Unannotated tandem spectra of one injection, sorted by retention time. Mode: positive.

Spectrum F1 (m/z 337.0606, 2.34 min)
strong (>30%): 203.0896 204.0159 217.0820 247.1160 279.1432
medium (5-30%): 132.0504 138.0982 175.0577 221.0917 233.0868 275.1320 291.1141 293.1401
weak (<5%): 146.0482 160.1022 178.0368 189.1148 190.0677 205.0579 213.0986 218.0848 229.1724 235.1035 248.0996 261.1121 277.1041 278.1451 319.1150

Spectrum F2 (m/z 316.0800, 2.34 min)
strong (>30%): 138.1769 239.1750 253.2030 271.1491
medium (5-30%): 136.1800 154.1200 156.1346 163.2120 168.1414 183.0667 195.1003 199.1679 207.1363 211.1277 213.1437 225.1548 240.1569 255.1966 258.1412
weak (<5%): 167.1909 179.2184 197.1024 209.1434 212.1258 254.1770 269.1112 272.1531 297.1430

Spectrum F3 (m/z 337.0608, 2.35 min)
strong (>30%): 203.1224 204.0368 217.1043 247.1287 279.1476
medium (5-30%): 132.0521 138.0949 175.1034 221.1207 233.1214 275.1590 291.1381 293.1481
weak (<5%): 146.0662 160.1789 178.0718 189.1028 190.0516 191.1640 205.0599 213.1741 229.1729 235.1055 248.2108 261.1175 277.0539 278.1306 319.1950

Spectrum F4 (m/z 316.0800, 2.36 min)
strong (>30%): 239.1834 253.1910 271.1573
medium (5-30%): 154.1600 156.1570 168.1902 183.1289 195.1591 207.1436 211.1524 213.1709 225.1959 255.2530 258.1593
weak (<5%): 166.2092 197.1044 199.1236 209.2339 212.1786 240.1569 254.2495 269.1397 272.1770 297.1456

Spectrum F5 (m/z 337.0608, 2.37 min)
strong (>30%): 203.1024 204.0394 217.0888 247.1404 279.1248
medium (5-30%): 132.0772 138.1136 175.1078 221.1068 233.1396 275.1717 291.1295 293.1786
weak (<5%): 146.0487 160.1243 178.0451 189.2095 190.0228 205.1062 213.1034 217.9980 229.1652 235.1560 248.1154 261.2164 277.1430 278.1833 319.1844

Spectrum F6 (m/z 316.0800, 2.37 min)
strong (>30%): 211.1452 239.1729 253.2280 256.2603 271.1518
medium (5-30%): 154.1291 156.1679 163.1870 168.1638 181.2099 183.0935 195.1359 207.1575 213.1643 225.1912 240.1767 255.2351 258.1901
weak (<5%): 160.1955 167.1902 193.1932 197.1236 199.1350 209.2183 212.1450 272.1957 297.1414

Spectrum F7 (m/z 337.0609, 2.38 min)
strong (>30%): 203.1017 204.0366 217.0959 247.1466 279.1481
medium (5-30%): 132.0601 138.1011 175.0773 221.1324 233.1108 275.1594 291.1430 293.1610
weak (<5%): 146.0710 160.0838 178.0646 189.0938 190.1012 205.0058 213.1078 218.1803 231.1246 235.1540 248.1224 261.1651 277.1460 278.1517 319.1666

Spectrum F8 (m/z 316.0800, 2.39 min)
strong (>30%): 138.1786 211.1407 239.1395 253.1970 256.2700 271.1622
medium (5-30%): 154.1586 156.1455 163.1941 168.1379 183.0851 195.1269 207.1636 213.1381 225.1874 240.1400 255.2351 258.1366 297.1597
weak (<5%): 110.1051 139.1688 165.1740 166.2156 179.2142 197.0903 199.0961 212.1440 254.2723

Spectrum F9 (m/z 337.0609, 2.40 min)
strong (>30%): 203.1384 204.0746 217.1078 247.1289 279.1595
medium (5-30%): 132.0663 138.1461 175.1243 221.1422 233.1262 275.1547 291.1647 293.1902
weak (<5%): 146.0685 160.0740 178.0641 189.0946 205.0879 213.1001 229.1234 231.1301 235.1224 248.1006 261.1487 277.1487 278.2114 280.1609 319.1667

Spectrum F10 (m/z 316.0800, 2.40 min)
strong (>30%): 239.1902 253.2168 271.1741
medium (5-30%): 156.1423 168.1955 183.1551 195.1729 199.1437 207.1696 211.1486 213.1736 225.2046 255.2400 258.1621
weak (<5%): 165.2087 166.2067 197.1027 212.1364 240.1496 269.1903 272.2111 297.1603

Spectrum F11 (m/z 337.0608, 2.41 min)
strong (>30%): 203.1118 204.0472 217.0882 247.1251 279.1309
medium (5-30%): 132.0929 138.0917 175.0748 221.1077 233.1312 275.1532 291.1144 293.1594
weak (<5%): 146.0521 160.1759 178.0347 189.0739 190.0862 205.1635 213.1721 229.1260 231.1695 235.1082 249.2259 261.1388 277.1145 278.1482 319.1554

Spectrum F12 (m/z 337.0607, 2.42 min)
strong (>30%): 203.1099 204.0452 217.1115 247.1346 279.1301
medium (5-30%): 132.0467 138.1224 175.0629 221.0909 233.1209 275.1251 291.1243 293.1671
weak (<5%): 146.0521 160.1056 178.0570 189.1953 190.1286 205.0717 213.0797 229.1017 235.1141 248.2839 249.1615 261.1241 277.1699 278.1676 319.1971

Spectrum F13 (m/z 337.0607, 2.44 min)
strong (>30%): 203.1019 204.0229 217.0849 247.0963 279.1218
medium (5-30%): 132.0481 138.0930 175.0678 221.0815 233.0648 275.1152 291.0645 293.1462
weak (<5%): 146.1005 160.1176 174.0193 177.9797 189.0508 190.0277 205.0266 213.0560 229.1198 231.1097 235.1001 261.1795 277.1049 278.1786 319.1291

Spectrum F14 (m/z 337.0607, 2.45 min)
strong (>30%): 203.1349 204.0580 217.1098 247.1199 279.1484
medium (5-30%): 132.0720 138.1203 175.1046 221.1179 233.1160 275.2144 291.1182 293.1716
weak (<5%): 146.1132 160.1093 178.0633 189.1885 190.0519 205.0695 213.1025 229.1699 235.1200 248.1176 249.1949 261.1483 277.1416 278.1584 319.2209

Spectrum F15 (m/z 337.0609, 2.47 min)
strong (>30%): 203.0975 204.0450 217.0798 247.0841 279.1308
medium (5-30%): 132.0336 138.0909 175.0841 221.0949 233.1038 275.1482 291.1393 293.1640
weak (<5%): 146.0779 160.0730 178.0226 189.0890 190.0692 205.0445 213.0722 229.1750 231.0797 235.0624 248.1023 261.0901 277.1301 278.2202 319.1071

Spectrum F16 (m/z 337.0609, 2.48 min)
strong (>30%): 203.0967 204.0252 217.0805 247.0867 279.1213
medium (5-30%): 132.0446 138.0641 175.0699 221.0865 233.0995 275.1422 291.1089 293.1407
weak (<5%): 146.0277 160.0637 178.0307 187.0861 189.0844 190.1006 205.0358 213.1330 229.1000 235.0971 249.1740 261.1447 277.1139 278.1156 319.1575

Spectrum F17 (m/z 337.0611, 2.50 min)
strong (>30%): 203.0976 204.0360 217.0816 247.1118 279.1307
medium (5-30%): 132.0494 138.1096 175.0632 221.1085 233.0810 275.1438 291.1472 293.1389
weak (<5%): 146.0265 160.0714 178.1449 187.1818 189.0874 205.0588 213.1050 229.1888 231.1991 235.1086 249.2165 261.0846 277.1349 278.1529 319.1206

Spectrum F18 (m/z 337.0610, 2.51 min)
strong (>30%): 203.0959 204.0088 217.0793 247.0874 279.1272
medium (5-30%): 132.0488 138.0854 175.0752 221.1024 233.0938 275.1149 291.1088 293.1373
weak (<5%): 146.0532 160.1099 178.0612 189.0782 190.0596 205.0723 213.0963 229.1029 231.1320 235.1167 248.1303 261.1429 277.1165 278.1805 319.2241

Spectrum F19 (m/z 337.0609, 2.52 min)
strong (>30%): 203.1269 204.0396 217.1112 247.1436 279.1522
medium (5-30%): 132.0922 138.1244 175.1031 221.1052 233.1190 275.1590 291.1613 293.1600
weak (<5%): 146.0978 160.0781 178.1355 189.1406 190.0587 205.0837 213.1471 229.0813 231.1625 235.1657 248.1756 261.1848 277.0280 278.1743 319.1994

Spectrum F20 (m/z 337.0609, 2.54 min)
strong (>30%): 203.0948 204.0149 217.0752 247.1118 279.1216
medium (5-30%): 132.0281 138.0982 175.0608 221.0964 233.0708 275.1155 291.0921 293.1363
weak (<5%): 146.0493 160.0842 178.0413 189.0689 190.0785 191.1186 205.0320 213.0815 229.0678 235.1532 249.1497 261.1555 277.1082 278.1075 319.1668

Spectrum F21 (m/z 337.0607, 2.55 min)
strong (>30%): 203.1072 204.0189 217.0838 247.1119 279.1207
medium (5-30%): 132.0430 138.0959 175.0750 221.1021 233.1055 275.1213 291.1199 293.1326
weak (<5%): 146.0548 160.0806 178.0561 189.0906 190.0973 204.9929 213.0509 229.0857 235.1054 248.0911 261.0697 277.1133 278.1072 280.1862 319.1695

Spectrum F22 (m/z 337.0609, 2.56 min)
strong (>30%): 203.0883 204.0032 217.0746 247.0836 279.0937
medium (5-30%): 132.0461 175.0685 221.0706 233.0835 275.1065 291.1148 293.1325
weak (<5%): 146.0103 160.0776 178.0367 187.0609 189.1219 190.0974 204.9014 213.0600 229.1548 235.1592 249.1661 261.0685 277.0689 278.0927 280.1105 319.1401

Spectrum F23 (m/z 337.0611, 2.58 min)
strong (>30%): 203.0963 204.0193 217.0641 247.0884 279.1087
medium (5-30%): 132.0421 138.1061 175.1075 221.0810 233.0666 275.1138 291.1259 293.1305
weak (<5%): 146.0715 160.0705 174.0409 178.1037 189.0945 190.0127 205.0290 213.1106 229.0695 235.0811 248.0791 261.0753 277.1467 278.2048 319.1375

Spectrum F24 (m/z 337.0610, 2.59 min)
strong (>30%): 203.1101 204.0246 217.0717 247.1056 279.1322
medium (5-30%): 132.0694 138.0759 175.0793 221.1058 233.1184 275.0959 291.1175 293.1500
weak (<5%): 146.0576 160.0760 178.0546 189.1740 190.0549 205.1263 213.1414 229.1077 231.1308 235.1244 247.7397 261.1101 277.1201 278.1712 319.1758

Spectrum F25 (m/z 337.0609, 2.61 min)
strong (>30%): 203.0858 204.0237 217.0901 247.0937 279.1335
medium (5-30%): 132.0635 138.1024 175.0728 221.0779 233.0836 275.1321 291.1255 293.1547
weak (<5%): 146.0946 160.0947 178.0496 189.0915 190.0836 205.0541 213.0960 229.0733 235.1149 248.1157 249.1467 261.0776 277.1196 278.2264 319.1260

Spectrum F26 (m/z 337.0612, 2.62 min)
strong (>30%): 203.0785 204.0115 217.0931 247.1011 279.1006
medium (5-30%): 132.0288 138.0504 175.0934 221.0674 233.1147 275.1297 291.0643 293.1106
weak (<5%): 146.0464 160.0415 178.0226 187.1188 189.0679 190.1143 205.0446 213.0772 229.1096 235.0885 248.1036 261.1882 277.0687 278.1650 319.1518

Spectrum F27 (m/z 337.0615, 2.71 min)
strong (>30%): 203.1485 204.0468 217.1115 247.1253 279.1671
medium (5-30%): 132.0720 138.1094 175.0800 221.1206 233.1257 275.1647 291.1489 293.1690
weak (<5%): 146.0708 160.1183 178.0739 189.1047 190.1531 191.1315 205.0540 213.1213 229.1264 231.1960 235.0707 261.1291 277.1223 278.1725 319.1612

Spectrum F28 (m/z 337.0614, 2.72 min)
strong (>30%): 203.1092 204.0280 217.0927 247.1288 279.1382
medium (5-30%): 132.0874 175.1183 221.0968 233.1345 275.1695 291.1423 293.1494
weak (<5%): 146.0639 160.0776 178.0688 187.1347 189.1089 190.0628 191.1150 205.1257 213.1094 229.1042 235.1546 261.1692 277.1072 278.2111 279.7726 319.1506

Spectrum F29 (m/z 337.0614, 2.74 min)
strong (>30%): 203.1199 204.0450 217.0977 247.1247 279.1257
medium (5-30%): 132.0623 138.1113 175.1034 221.1211 233.0903 275.1082 291.1243 293.1493
weak (<5%): 146.0943 160.1160 178.0630 189.1161 190.0744 205.0179 213.1108 229.1469 235.1418 249.0964 261.1613 277.1252 278.1650 279.7886 319.1599

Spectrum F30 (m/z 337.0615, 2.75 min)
strong (>30%): 203.1199 204.0505 217.0956 247.1360 279.1342
medium (5-30%): 132.0701 138.1360 175.1019 221.1234 233.1013 275.1439 291.1345 293.1525
weak (<5%): 146.0846 160.1108 178.1319 189.0971 190.1253 205.0534 213.0899 229.1558 231.1591 235.1603 249.2164 261.1183 277.1145 278.1662 319.1282

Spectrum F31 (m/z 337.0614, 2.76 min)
strong (>30%): 203.1144 204.0425 217.1086 247.1346 279.1595
medium (5-30%): 132.0785 138.1492 175.1105 221.1271 233.1329 275.1275 291.1557 293.1708
weak (<5%): 146.0798 160.1062 178.0393 189.0966 191.2432 205.0491 213.1572 217.7559 229.1637 235.0899 249.1728 261.1525 277.1365 278.1853 319.1848

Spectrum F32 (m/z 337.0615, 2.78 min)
strong (>30%): 203.1076 204.0300 217.0963 247.0985 279.1512
medium (5-30%): 132.0726 138.1008 175.0962 221.1172 233.1090 275.1063 291.1281 293.1410
weak (<5%): 146.0694 160.0741 178.0333 187.1361 189.0877 190.0740 204.9915 213.1309 229.1067 235.1118 249.2159 261.2329 277.0951 278.2415 319.1938

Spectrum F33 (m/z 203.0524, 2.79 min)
strong (>30%): 100.1177 116.1166 118.1283 143.0827 157.1089 175.1507 185.2151
medium (5-30%): 105.0870 113.1252 114.1492 126.1461 129.1645 133.1786 135.0817 146.0181 147.1457 150.1229 159.1724 160.1311 171.1824 173.1968 186.0977 188.0934
weak (<5%): 83.1045 130.1427 145.1625 165.0393 176.1598

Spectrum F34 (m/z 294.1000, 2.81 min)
strong (>30%): 160.1445 161.1003
medium (5-30%): 132.1290 133.1466 247.2077 248.1970

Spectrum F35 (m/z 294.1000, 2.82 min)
strong (>30%): 160.0798 161.0671
medium (5-30%): 132.1053 133.0979 247.1570 248.1435

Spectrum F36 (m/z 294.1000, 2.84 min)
strong (>30%): 160.0790 161.0667
medium (5-30%): 132.1092 133.1193 247.1483 248.1253

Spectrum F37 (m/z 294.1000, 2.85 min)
strong (>30%): 160.0887 161.0599
medium (5-30%): 132.1065 133.1000 247.1755 248.1331

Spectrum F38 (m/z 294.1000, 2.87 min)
strong (>30%): 160.0653 161.0690
medium (5-30%): 132.1157 133.0933 247.1259 248.1487

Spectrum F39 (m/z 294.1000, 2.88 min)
strong (>30%): 160.0390 161.0501
medium (5-30%): 132.0671 133.0742 247.1214 248.1367

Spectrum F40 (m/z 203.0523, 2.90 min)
strong (>30%): 100.1321 143.1106 157.0100 158.1313 159.1114 175.0730 185.0560
medium (5-30%): 88.0859 111.1147 113.0869 115.1517 117.1341 118.1556 126.1442 133.1228 145.1681 147.1821 150.0669 155.0583 160.0521 161.2026 167.1654 171.0649 172.2101 173.1449 184.2226 186.1973 188.1185

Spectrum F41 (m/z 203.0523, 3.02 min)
strong (>30%): 116.1132 143.0252 157.0146 159.0893 160.0688 175.0947 185.0256
medium (5-30%): 115.0612 118.1068 119.1339 126.1614 129.0290 131.1114 133.1135 135.0604 145.0542 147.1906 149.9989 153.0315 158.1405 161.0660 161.9411 167.0645 171.0440 172.1578 173.0220 183.1380 186.1236

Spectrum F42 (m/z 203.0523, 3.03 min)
strong (>30%): 116.0648 157.0697 159.0244 175.0180 185.1296
medium (5-30%): 100.1247 113.0493 118.0674 125.1322 131.1172 133.1543 143.0946 147.1730 149.9889 158.0904 160.1459 161.1235 171.0733 172.1358 186.1713
weak (<5%): 115.1454 121.0857 126.0483 130.1199 132.1328 135.0760 162.1555 173.1826

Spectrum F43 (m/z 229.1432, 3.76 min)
strong (>30%): 129.1034 147.0992 211.1579
medium (5-30%): 83.0988 111.1118 142.1511 193.1548
weak (<5%): 101.1360 141.1209 169.0596 170.1480 183.0458 185.1140 197.0600 201.0370 212.0503

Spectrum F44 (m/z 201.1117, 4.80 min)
strong (>30%): 111.0813 129.0624 183.0830
medium (5-30%): 147.0193
weak (<5%): 145.1689 153.0778 155.0975 157.1236 159.1182 165.0684 169.0923 173.0653

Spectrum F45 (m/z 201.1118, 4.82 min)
strong (>30%): 129.0369 183.0867
medium (5-30%): 111.1020 147.0812
weak (<5%): 101.0933 145.1612 153.1162 155.0570 156.9942 159.1337 165.1696 168.9621 173.0825

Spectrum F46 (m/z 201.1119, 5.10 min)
strong (>30%): 129.1034 183.1117
medium (5-30%): 111.1206 147.0942
weak (<5%): 101.1151 153.1040 155.0564 157.0237 159.2058 165.1624 169.1219 172.9767

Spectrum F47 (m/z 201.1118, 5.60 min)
strong (>30%): 129.0804 183.0608
medium (5-30%): 111.0815 147.0639 168.9735
weak (<5%): 101.1056 145.1076 153.1704 154.9981 157.0144 159.1662 165.0924 173.0316 185.0350

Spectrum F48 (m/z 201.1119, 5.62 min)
strong (>30%): 111.0947 129.0694 183.0866
medium (5-30%): 147.1481 169.0259
weak (<5%): 101.0949 131.0409 145.1832 153.1174 155.0433 157.0267 165.0673 173.1286 183.9112 184.9811

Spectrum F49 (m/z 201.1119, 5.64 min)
strong (>30%): 129.0591 183.0405
medium (5-30%): 111.0902 147.0154 168.9492
weak (<5%): 101.0487 153.0638 154.9958 157.0387 159.0761 165.0814 173.1011 183.9171 185.0451

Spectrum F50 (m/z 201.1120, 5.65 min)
strong (>30%): 129.0689 183.0809
medium (5-30%): 111.0850 147.0603 168.9976
weak (<5%): 101.0951 145.0905 153.1171 154.9599 156.9618 159.1077 165.1152 173.0471 184.9291

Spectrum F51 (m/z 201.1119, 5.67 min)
strong (>30%): 129.0453 183.0777
medium (5-30%): 111.1053 147.1100 169.0339
weak (<5%): 101.0915 153.1650 154.9977 157.0837 159.1985 165.1133 173.0651 183.8987 184.9973

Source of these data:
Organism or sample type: Homo sapiens
MS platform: LTQ Orbitrap Velos (Thermo Scientific)
Preparation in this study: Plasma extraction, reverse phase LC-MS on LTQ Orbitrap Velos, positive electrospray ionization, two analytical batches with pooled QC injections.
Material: maternal plasma
Title: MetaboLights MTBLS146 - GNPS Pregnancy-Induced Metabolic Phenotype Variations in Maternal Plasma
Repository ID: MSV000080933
